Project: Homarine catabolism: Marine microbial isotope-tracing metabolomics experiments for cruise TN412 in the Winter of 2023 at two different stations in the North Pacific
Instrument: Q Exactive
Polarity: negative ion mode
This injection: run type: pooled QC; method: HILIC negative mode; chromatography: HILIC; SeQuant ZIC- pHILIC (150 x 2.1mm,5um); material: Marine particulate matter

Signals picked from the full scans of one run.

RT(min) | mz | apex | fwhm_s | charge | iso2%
11.47 | 136.051 | 1.9e5 | 5 | - | -
11.47 | 118.040 | 1.9e5 | 4 | - | -
11.47 | 163.062 | 1.8e5 | 10 | - | -
11.47 | 107.043 | 1.5e5 | 5 | - | -
11.47 | 122.035 | 1.4e5 | 8 | - | -
11.47 | 159.067 | 1.3e5 | 7 | - | -
11.47 | 243.099 | 1.1e5 | 14 | - | -
11.47 | 186.078 | 1.0e5 | 4 | - | -
11.47 | 149.046 | 8.7e4 | 30 | - | -
11.47 | 117.091 | 7.5e4 | 216 | - | -
11.47 | 133.040 | 6.6e4 | 8 | - | -
11.47 | 202.073 | 4.7e4 | 8 | - | -
11.47 | 61.004 | 4.2e4 | 5 | - | -
11.47 | 163.987 | 3.7e4 | 10 | - | -
11.49 | 145.051 | 2.8e5 | 10 | - | -
11.49 | 79.956 | 1.4e5 | 11 | - | -
11.49 | 173.083 | 7.0e4 | 10 | - | -
11.49 | 154.061 | 5.9e4 | 21 | - | -
11.49 | 190.073 | 5.1e4 | 19 | - | -
11.49 | 165.077 | 3.8e4 | 11 | - | -
11.50 | 125.003 | 5.5e4 | 11 | - | -
11.53 | 165.040 | 6.9e4 | 16 | - | -
11.53 | 330.061 | 4.1e4 | 16 | - | -
11.55 | 156.056 | 4.1e4 | 6 | - | -
11.56 | 61.017 | 2.9e5 | 9 | - | -
11.56 | 61.002 | 1.9e5 | 5 | - | -
11.56 | 88.039 | 1.7e5 | 9 | - | -
11.56 | 89.023 | 1.2e5 | 30 | - | -
11.56 | 108.056 | 5.9e4 | 29 | - | -
11.56 | 242.052 | 4.4e4 | 18 | - | -
11.58 | 130.027 | 4.1e4 | 6 | - | -
11.60 | 226.048 | 4.1e4 | 10 | - | -
11.61 | 211.912 | 5.9e4 | 28 | - | -
11.61 | 212.235 | 5.6e4 | 23 | - | -
11.61 | 152.995 | 4.7e4 | 10 | - | -
11.63 | 93.033 | 1.2e5 | 31 | - | -
11.63 | 113.023 | 1.1e5 | 14 | - | -
11.63 | 292.072 | 9.1e4 | 9 | - | -
11.63 | 242.080 | 8.5e4 | 9 | - | -
11.64 | 105.045 | 2.3e5 | 16 | - | -
11.64 | 121.051 | 2.2e5 | 18 | - | -
11.64 | 131.035 | 1.9e5 | 18 | - | -
11.64 | 256.095 | 1.8e5 | 10 | - | -
11.64 | 197.021 | 1.8e5 | 12 | - | -
11.64 | 122.035 | 1.6e5 | 6 | - | -
11.64 | 171.067 | 1.6e5 | 18 | - | -
11.64 | 198.078 | 7.7e4 | 23 | - | -
11.64 | 179.056 | 7.6e4 | 15 | - | -
11.64 | 172.062 | 7.3e4 | 9 | - | -
11.64 | 135.055 | 6.9e4 | 22 | - | -
11.64 | 216.089 | 5.4e4 | 18 | - | -
11.64 | 237.002 | 5.2e4 | 15 | - | -
11.64 | 184.062 | 4.9e4 | 6 | - | -
11.64 | 161.082 | 4.1e4 | 24 | - | -
11.64 | 142.040 | 4.1e4 | 6 | - | -
11.64 | 87.019 | 3.7e4 | 25 | - | -
11.66 | 78.958 | 1.0e5 | 11 | - | -
11.66 | 93.008 | 8.6e4 | 6 | - | -
11.66 | 77.968 | 7.9e4 | 21 | - | -
11.66 | 321.049 | 6.1e4 | 17 | - | -
11.66 | 192.988 | 4.5e4 | 9 | - | -
11.66 | 157.011 | 3.8e4 | 8 | - | -
11.67 | 237.124 | 8.4e4 | 34 | - | -
11.67 | 143.034 | 4.5e4 | 14 | - | -
11.69 | 101.023 | 1.1e5 | 20 | - | -
11.69 | 174.954 | 9.5e4 | 12 | - | -
11.69 | 155.946 | 6.6e4 | 10 | - | -
11.69 | 150.937 | 4.2e4 | 14 | - | -
11.70 | 96.976 | 3.4e5 | 19 | - | -
11.70 | 210.931 | 2.5e5 | 9 | - | -
11.70 | 95.975 | 1.6e5 | 22 | - | -
11.70 | 173.957 | 1.3e5 | 11 | - | -
11.70 | 178.036 | 1.2e5 | 11 | - | -
11.70 | 78.966 | 9.1e4 | 15 | - | -
11.70 | 288.909 | 3.9e4 | 8 | - | -
11.72 | 116.927 | 2.0e5 | 212 | - | -
11.72 | 134.960 | 2.0e5 | 17 | 1 | -
11.72 | 232.924 | 9.9e4 | 10 | - | -
11.72 | 214.079 | 9.8e4 | 12 | - | -
11.72 | 286.912 | 8.1e4 | 10 | - | -
11.72 | 96.984 | 7.8e4 | 19 | - | -
11.72 | 209.934 | 6.3e4 | 10 | - | -
11.72 | 235.953 | 5.4e4 | 18 | - | -
11.74 | 170.996 | 7.2e4 | 27 | - | -
11.75 | 194.905 | 1.2e5 | 13 | - | -
11.78 | 138.032 | 5.5e4 | 7 | - | -
11.80 | 280.104 | 1.1e5 | 8 | - | -
11.80 | 289.054 | 4.1e4 | 8 | - | -
11.81 | 65.013 | 3.7e5 | 8 | - | -
11.81 | 92.024 | 3.1e5 | 13 | - | -
11.81 | 82.029 | 2.4e5 | 8 | - | -
11.81 | 211.037 | 2.4e5 | 11 | - | -
11.81 | 148.051 | 2.3e5 | 17 | - | -
11.81 | 130.040 | 2.2e5 | 5 | - | -
11.81 | 134.035 | 2.0e5 | 22 | - | -
11.81 | 150.066 | 1.8e5 | 17 | - | -
11.81 | 122.035 | 1.7e5 | 12 | - | -
11.81 | 66.008 | 1.6e5 | 9 | - | -
11.81 | 124.051 | 1.6e5 | 7 | - | -
11.81 | 107.024 | 1.5e5 | 6 | - | -
11.81 | 138.066 | 1.3e5 | 6 | - | -
11.81 | 186.078 | 1.3e5 | 5 | - | -
11.81 | 95.024 | 1.3e5 | 19 | - | -
11.81 | 110.035 | 1.2e5 | 22 | - | -
11.81 | 146.071 | 9.2e4 | 13 | - | -
11.81 | 177.077 | 8.3e4 | 10 | - | -
11.81 | 134.071 | 5.5e4 | 7 | - | -
11.81 | 152.046 | 5.4e4 | 6 | - | -
11.81 | 164.082 | 4.8e4 | 15 | - | -
11.81 | 164.046 | 4.1e4 | 19 | - | -
11.81 | 203.093 | 3.9e4 | 7 | - | -
11.81 | 135.067 | 3.7e4 | 13 | - | -
11.81 | 61.037 | 3.6e4 | 8 | - | -
11.83 | 276.102 | 6.7e4 | 6 | - | -
11.84 | 127.050 | 6.4e4 | 9 | - | -
11.84 | 206.952 | 4.7e4 | 54 | - | -
11.86 | 191.056 | 6.1e4 | 11 | - | -
11.86 | 67.029 | 5.4e4 | 30 | - | -
11.86 | 128.034 | 4.2e4 | 14 | - | -
11.86 | 289.042 | 3.7e4 | 7 | - | -
11.87 | 146.058 | 5.4e4 | 6 | - | -
11.87 | 212.017 | 4.1e4 | 109 | - | -
11.89 | 331.115 | 8.6e4 | 12 | - | -
11.90 | 131.045 | 1.2e5 | 10 | - | -
11.92 | 188.954 | 3.7e4 | 17 | - | -
11.95 | 88.003 | 4.7e4 | 9 | - | -
11.97 | 135.970 | 5.0e4 | 93 | - | -
11.97 | 61.037 | 4.5e4 | 7 | - | -
11.97 | 148.112 | 3.7e4 | 37 | - | -
11.98 | 287.125 | 4.5e4 | 8 | - | -
11.98 | 169.097 | 4.3e4 | 55 | - | -
12.00 | 105.045 | 2.1e5 | 6 | - | -
12.00 | 195.810 | 1.4e5 | 8 | - | -
12.00 | 191.975 | 4.7e4 | 38 | - | -
12.01 | 65.013 | 3.6e5 | 7 | - | -
12.01 | 134.035 | 2.6e5 | 6 | - | -
12.01 | 136.051 | 2.5e5 | 5 | - | -
12.01 | 61.002 | 2.1e5 | 6 | - | -
12.01 | 197.807 | 1.7e5 | 8 | - | -
12.01 | 162.838 | 1.6e5 | 9 | - | -
12.01 | 110.035 | 1.5e5 | 7 | - | -
12.01 | 147.067 | 1.3e5 | 5 | - | -
12.01 | 95.024 | 1.3e5 | 7 | - | -
12.01 | 96.056 | 1.0e5 | 7 | - | -
12.01 | 199.805 | 9.8e4 | 8 | - | -
12.01 | 187.062 | 7.6e4 | 7 | - | -
12.01 | 61.027 | 6.1e4 | 7 | - | -
12.01 | 113.035 | 5.5e4 | 18 | - | -
12.01 | 165.077 | 4.9e4 | 5 | - | -
12.01 | 96.008 | 4.4e4 | 6 | - | -
12.01 | 84.019 | 4.4e4 | 9 | - | -
12.01 | 79.029 | 4.1e4 | 6 | - | -
12.03 | 92.024 | 4.0e5 | 6 | - | -
12.03 | 145.051 | 3.8e5 | 6 | - | -
12.03 | 130.040 | 3.5e5 | 5 | - | -
12.03 | 120.056 | 3.4e5 | 6 | - | -
12.03 | 131.035 | 3.1e5 | 6 | - | -
12.03 | 121.051 | 3.1e5 | 6 | - | -
12.03 | 148.051 | 3.0e5 | 5 | - | -
12.03 | 163.062 | 3.0e5 | 5 | - | -
12.03 | 68.013 | 2.9e5 | 5 | - | -
12.03 | 171.067 | 2.5e5 | 4 | - | -
12.03 | 82.029 | 2.5e5 | 7 | - | -
12.03 | 118.040 | 2.4e5 | 6 | - | -
12.03 | 81.045 | 2.3e5 | 5 | - | -
12.03 | 133.051 | 2.3e5 | 6 | - | -
12.03 | 157.051 | 2.2e5 | 5 | - | -
12.03 | 122.035 | 2.2e5 | 6 | - | -
12.03 | 90.009 | 2.2e5 | 5 | - | -
12.03 | 150.066 | 2.1e5 | 5 | - | -
12.03 | 123.055 | 2.1e5 | 5 | - | -
12.03 | 159.067 | 1.8e5 | 5 | - | -
12.03 | 186.078 | 1.7e5 | 6 | - | -
12.03 | 66.008 | 1.6e5 | 7 | - | -
12.03 | 107.024 | 1.6e5 | 7 | - | -
12.03 | 124.051 | 1.6e5 | 6 | - | -
12.03 | 144.056 | 1.4e5 | 4 | - | -
12.03 | 93.008 | 1.4e5 | 6 | - | -
12.03 | 162.066 | 1.3e5 | 7 | - | -
12.03 | 175.062 | 1.3e5 | 9 | - | -
12.03 | 111.055 | 1.3e5 | 5 | - | -
12.03 | 121.040 | 1.3e5 | 7 | - | -
12.03 | 138.066 | 1.2e5 | 4 | - | -
12.03 | 172.062 | 1.2e5 | 4 | - | -
12.03 | 97.040 | 1.1e5 | 8 | - | -
12.03 | 133.040 | 9.7e4 | 7 | - | -
12.03 | 160.051 | 9.7e4 | 9 | - | -
12.03 | 89.013 | 8.9e4 | 7 | - | -
12.03 | 119.024 | 8.9e4 | 12 | - | -
12.03 | 146.035 | 8.8e4 | 6 | - | -
12.03 | 173.045 | 8.4e4 | 7 | - | -
12.03 | 108.056 | 8.4e4 | 7 | - | -
12.03 | 173.082 | 6.9e4 | 9 | - | -
12.03 | 140.046 | 5.9e4 | 12 | - | -
12.03 | 119.060 | 5.3e4 | 8 | - | -
12.03 | 152.046 | 4.9e4 | 7 | - | -
12.03 | 142.040 | 4.8e4 | 6 | - | -
12.03 | 94.029 | 4.3e4 | 14 | - | -
12.03 | 192.972 | 3.9e4 | 31 | - | -
12.06 | 172.976 | 1.1e5 | 47 | - | -
